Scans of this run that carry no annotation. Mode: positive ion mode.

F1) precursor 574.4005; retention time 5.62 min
557.265   51%; 556.390   32%; 555.474   14%
539.165   7%; 530.952   5%; 530.066   11%
520.390   5%; 517.304   18%; 516.263   12%
515.121   7%; 514.192   14%; 513.051   4%
510.405   4%; 497.112   4%; 492.904   7%
490.065   4%; 489.190   15%; 487.233   100%
469.056   5%; 463.328   4%; 461.279   3%
459.226   8%; 455.125   7%; 453.114   5%
431.123   22%; 417.218   7%; 401.371   3%
400.357   3%; 399.290   3%; 388.241   3%
385.188   4%; 372.256   4%; 319.298   4%
277.089   5%; 251.903   4%; 191.132   5%

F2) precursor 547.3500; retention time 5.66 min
538.403   26%; 530.316   100%; 529.376   41%
528.422   14%; 512.316   7%; 511.354   19%
510.616   6%; 509.354   61%; 503.318   3%
502.371   3%; 493.381   2%; 491.196   3%
489.093   6%; 488.268   10%; 487.286   29%
475.283   3%; 465.263   10%; 463.082   5%
461.995   3%; 461.152   8%; 457.311   3%
431.041   5%; 430.163   2%; 429.106   4%
418.262   3%; 417.196   7%; 413.046   3%
411.295   2%; 373.349   4%; 371.273   5%
336.284   3%; 283.172   3%; 280.256   3%
279.203   5%; 221.274   5%; 155.175   3%

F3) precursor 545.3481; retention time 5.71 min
536.791   18%; 528.705   2%; 527.307   26%
526.488   3%; 523.000   3%; 513.516   3%
509.475   100%; 500.905   8%; 487.064   10%
486.371   3%; 485.253   7%; 461.844   5%
460.143   9%; 458.541   5%; 433.290   4%
431.118   2%; 429.287   2%; 389.447   4%
216.914   6%; 185.096   9%

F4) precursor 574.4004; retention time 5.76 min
487.302   12%; 444.163   8%; 431.235   72%
375.172   100%; 321.013   7%; 320.892   6%
319.075   7%; 178.120   5%; 173.209   6%
173.126   6%

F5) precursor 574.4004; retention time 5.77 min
557.426   34%; 556.461   44%; 555.454   15%
542.455   3%; 538.341   5%; 530.051   4%
516.731   8%; 515.533   3%; 514.187   12%
489.309   4%; 487.251   100%; 486.592   5%
485.710   3%; 463.430   2%; 456.295   2%
455.208   3%; 453.317   3%; 451.117   2%
445.395   3%; 442.258   3%; 431.259   23%
377.332   2%; 375.378   4%; 319.293   3%
305.164   2%; 301.092   3%; 277.201   2%

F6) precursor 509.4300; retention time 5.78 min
491.433   4%; 478.413   35%; 454.214   14%
453.207   60%; 356.293   100%; 339.422   4%
154.137   33%; 123.072   3%

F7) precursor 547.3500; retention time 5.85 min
538.465   50%; 530.358   100%; 529.485   48%
528.519   14%; 527.466   3%; 516.194   3%
512.485   5%; 511.430   11%; 509.475   25%
504.200   3%; 503.512   3%; 502.602   4%
500.577   4%; 493.498   7%; 489.150   11%
488.403   29%; 487.284   42%; 475.794   4%
475.190   4%; 465.038   4%; 452.361   6%
432.059   4%; 411.208   3%; 408.235   8%
389.263   4%; 384.243   4%; 364.233   4%
359.283   3%; 339.270   4%; 321.277   3%
320.335   6%; 281.249   5%; 263.227   4%
256.067   3%; 245.300   5%; 175.160   4%

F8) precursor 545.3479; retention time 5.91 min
527.256   100%; 526.331   75%; 494.344   4%
489.137   6%; 457.521   34%; 317.193   12%
281.346   14%; 186.131   8%; 184.080   7%

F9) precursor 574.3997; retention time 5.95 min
557.476   3%; 556.597   5%; 555.479   3%
532.262   2%; 488.187   2%; 487.233   100%
431.262   33%; 375.224   4%

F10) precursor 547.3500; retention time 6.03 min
538.947   5%; 537.752   10%; 530.389   85%
529.414   100%; 528.574   33%; 519.500   6%
511.317   24%; 509.372   37%; 504.135   10%
502.978   12%; 501.517   7%; 493.272   6%
490.222   12%; 489.076   12%; 488.243   22%
487.197   55%; 479.257   4%; 469.463   6%
432.053   5%; 431.274   21%; 428.364   5%
427.406   8%; 417.417   4%; 411.225   4%
408.333   18%; 397.246   7%; 384.375   17%
364.253   12%; 363.298   5%; 346.861   8%
337.338   5%; 320.260   6%; 284.289   4%
265.148   4%; 219.034   22%; 175.090   6%

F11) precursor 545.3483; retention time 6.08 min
527.368   49%; 526.264   14%; 516.427   7%
510.242   5%; 509.423   100%; 503.438   3%
488.361   12%; 487.070   9%; 484.945   10%
484.178   21%; 483.302   7%; 481.949   3%
463.095   3%; 443.102   2%; 436.449   7%
421.494   3%; 415.194   4%; 357.256   2%
323.317   3%; 295.254   3%; 233.178   3%
183.942   17%

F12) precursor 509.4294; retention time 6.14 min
491.371   4%; 478.305   30%; 453.181   4%
356.185   100%; 154.026   31%; 123.036   3%

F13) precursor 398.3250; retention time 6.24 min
339.269   100%; 297.229   4%; 283.161   11%
269.295   16%; 255.137   14%; 241.227   7%
237.221   27%; 227.221   6%; 219.174   15%
163.142   2%; 157.041   5%; 153.070   3%
149.040   3%; 144.028   2%; 139.130   3%
135.101   2%; 123.052   7%; 85.071   19%

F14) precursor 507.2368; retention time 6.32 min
498.924   7%; 490.497   16%; 489.398   100%
488.391   73%; 478.370   5%; 471.656   5%
470.544   6%; 462.357   10%; 461.394   13%
451.237   13%; 449.221   19%; 447.332   19%
435.028   5%; 414.944   14%; 404.875   5%
401.315   5%; 400.306   10%; 399.491   9%
395.275   6%; 391.288   9%; 385.452   5%
383.302   57%; 381.345   5%; 371.207   5%
365.150   10%; 361.281   5%; 321.224   9%
280.270   5%; 269.331   10%; 268.335   16%
251.153   6%; 249.160   7%; 244.980   14%
227.132   5%; 184.126   31%; 146.905   11%

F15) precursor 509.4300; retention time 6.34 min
509.427   100%; 491.300   3%; 478.465   19%
449.472   1%; 357.345   1%; 356.305   62%
154.096   19%; 123.046   2%

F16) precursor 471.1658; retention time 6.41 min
462.264   4%; 454.322   44%; 453.231   100%
452.268   14%; 443.367   8%; 435.372   17%
434.333   13%; 427.281   9%; 425.350   16%
424.393   4%; 415.294   3%; 413.292   5%
412.127   5%; 411.269   6%; 410.183   2%
408.403   10%; 406.269   2%; 399.199   3%
386.006   3%; 381.286   13%; 368.265   3%
359.116   5%; 354.127   6%; 353.158   23%
327.157   2%; 282.157   3%; 257.142   3%
244.227   2%; 233.076   4%; 229.086   3%
209.080   7%; 208.101   9%; 191.074   7%
184.027   5%; 173.112   3%; 164.927   4%

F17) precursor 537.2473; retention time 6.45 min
528.865   9%; 520.339   29%; 519.415   100%
518.687   17%; 504.126   13%; 501.587   16%
493.603   5%; 492.950   7%; 485.693   10%
480.071   6%; 479.056   95%; 477.355   15%
469.338   4%; 467.313   10%; 465.400   5%
449.402   6%; 436.485   6%; 421.189   8%
419.678   11%; 410.135   5%; 384.268   8%
379.371   8%; 371.332   6%; 363.364   5%
361.420   4%; 340.375   6%; 331.136   4%
313.300   7%; 312.255   11%; 311.154   4%
299.844   7%; 295.298   10%; 287.337   6%
230.152   5%; 183.949   7%; 177.149   5%

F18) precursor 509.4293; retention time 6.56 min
491.414   3%; 478.380   29%; 356.282   100%
154.068   34%; 123.022   3%

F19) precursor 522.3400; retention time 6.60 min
522.345   3%; 504.334   4%; 458.408   2%
186.077   29%; 185.077   38%; 184.073   100%
104.107   4%

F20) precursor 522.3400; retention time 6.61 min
504.278   96%; 503.341   11%; 502.302   4%
486.354   4%; 485.371   3%; 186.007   28%
184.998   44%; 184.013   100%; 124.866   2%

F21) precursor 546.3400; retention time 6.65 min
546.345   17%; 528.334   8%; 527.332   3%
186.077   18%; 185.077   34%; 184.073   100%
125.000   3%; 105.110   11%; 104.107   41%

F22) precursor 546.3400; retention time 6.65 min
529.333   2%; 528.272   95%; 527.277   100%
526.331   4%; 186.018   7%; 184.978   17%
184.002   49%

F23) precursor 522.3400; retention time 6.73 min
504.334   100%; 503.352   31%; 502.354   4%
186.060   8%; 185.033   15%; 184.045   34%

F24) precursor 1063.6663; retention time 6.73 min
544.339   41%; 526.328   9%; 520.339   42%
502.328   9%; 484.251   3%; 483.248   3%
258.110   3%; 184.073   100%; 125.000   3%
104.107   57%

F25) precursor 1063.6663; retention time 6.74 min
647.408   25%; 623.366   26%; 558.318   6%
544.291   100%; 543.345   7%; 542.320   5%
534.387   6%; 526.285   15%; 520.297   90%
502.293   13%

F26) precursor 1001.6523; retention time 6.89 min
520.339   57%; 502.327   9%; 482.323   58%
464.314   9%; 258.110   3%; 184.073   100%
124.999   2%; 104.107   58%

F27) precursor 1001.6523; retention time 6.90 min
983.408   3%; 940.507   2%; 623.398   27%
585.380   27%; 534.212   6%; 524.271   4%
520.216   100%; 502.231   21%; 496.277   4%
482.210   83%; 464.183   17%

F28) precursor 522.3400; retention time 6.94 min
504.313   100%; 503.453   6%; 502.330   4%
461.182   33%; 186.023   6%; 185.041   10%
184.025   23%

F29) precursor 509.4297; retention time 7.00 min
491.305   100%; 490.288   35%; 478.353   18%
385.298   6%; 356.299   66%; 184.986   8%
184.005   39%; 154.097   18%; 123.073   2%
104.050   2%

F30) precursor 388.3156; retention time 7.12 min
388.319   16%; 372.282   5%; 371.176   100%
370.277   12%; 361.004   9%; 356.241   2%
352.220   5%; 349.144   5%; 347.064   12%
343.255   3%; 341.731   5%; 338.176   3%
335.987   6%; 332.078   4%; 329.173   3%
328.189   5%; 325.369   3%; 319.012   3%
318.147   3%; 315.155   2%; 314.193   4%
313.380   5%; 305.187   6%; 269.721   3%
268.920   3%; 261.130   3%; 258.179   3%
254.208   3%; 246.146   5%; 200.132   2%
161.080   3%; 159.038   2%; 149.117   4%
135.090   3%; 108.920   3%; 105.080   3%

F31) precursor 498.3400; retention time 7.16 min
498.339   4%; 480.336   3%; 186.077   33%
185.077   40%; 184.073   100%; 104.107   4%

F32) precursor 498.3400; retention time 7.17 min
480.297   86%; 479.301   33%; 478.282   4%
185.994   28%; 185.000   44%; 184.044   100%
124.909   2%

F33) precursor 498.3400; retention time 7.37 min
498.345   19%; 480.335   8%; 479.333   4%
186.077   21%; 185.077   36%; 184.073   100%
105.110   11%; 104.107   40%

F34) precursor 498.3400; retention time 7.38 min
480.176   25%; 479.272   100%; 186.008   2%
184.988   12%; 184.013   39%; 105.052   3%
104.073   10%

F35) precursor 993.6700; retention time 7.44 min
498.345   50%; 497.342   73%; 496.339   50%
480.335   8%; 479.332   12%; 478.328   9%
258.110   3%; 186.077   6%; 185.077   19%
184.073   100%; 125.000   2%; 105.110   12%
104.107   66%

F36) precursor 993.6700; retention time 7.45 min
934.508   2%; 601.471   25%; 600.414   30%
599.371   17%; 512.423   4%; 511.325   8%
510.300   5%; 498.293   60%; 497.308   100%
496.323   68%; 480.304   11%; 479.319   18%
478.298   12%

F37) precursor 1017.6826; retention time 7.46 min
522.354   6%; 496.339   24%; 478.328   5%
184.073   100%; 125.000   3%; 104.107   15%

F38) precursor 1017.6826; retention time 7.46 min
679.255   8%; 625.325   35%; 536.236   6%
522.221   99%; 510.262   8%; 504.241   11%
496.215   100%; 478.234   17%

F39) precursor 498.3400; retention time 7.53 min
498.345   30%; 480.335   11%; 479.329   2%
186.077   27%; 185.077   38%; 184.073   100%
105.110   14%; 104.107   43%

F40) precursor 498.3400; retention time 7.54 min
480.317   100%; 479.352   90%; 478.367   6%
186.042   8%; 185.026   19%; 184.038   46%
105.066   7%; 104.054   15%

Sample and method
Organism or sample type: Homo sapiens
Instrument: LTQ Velos ETD
Sample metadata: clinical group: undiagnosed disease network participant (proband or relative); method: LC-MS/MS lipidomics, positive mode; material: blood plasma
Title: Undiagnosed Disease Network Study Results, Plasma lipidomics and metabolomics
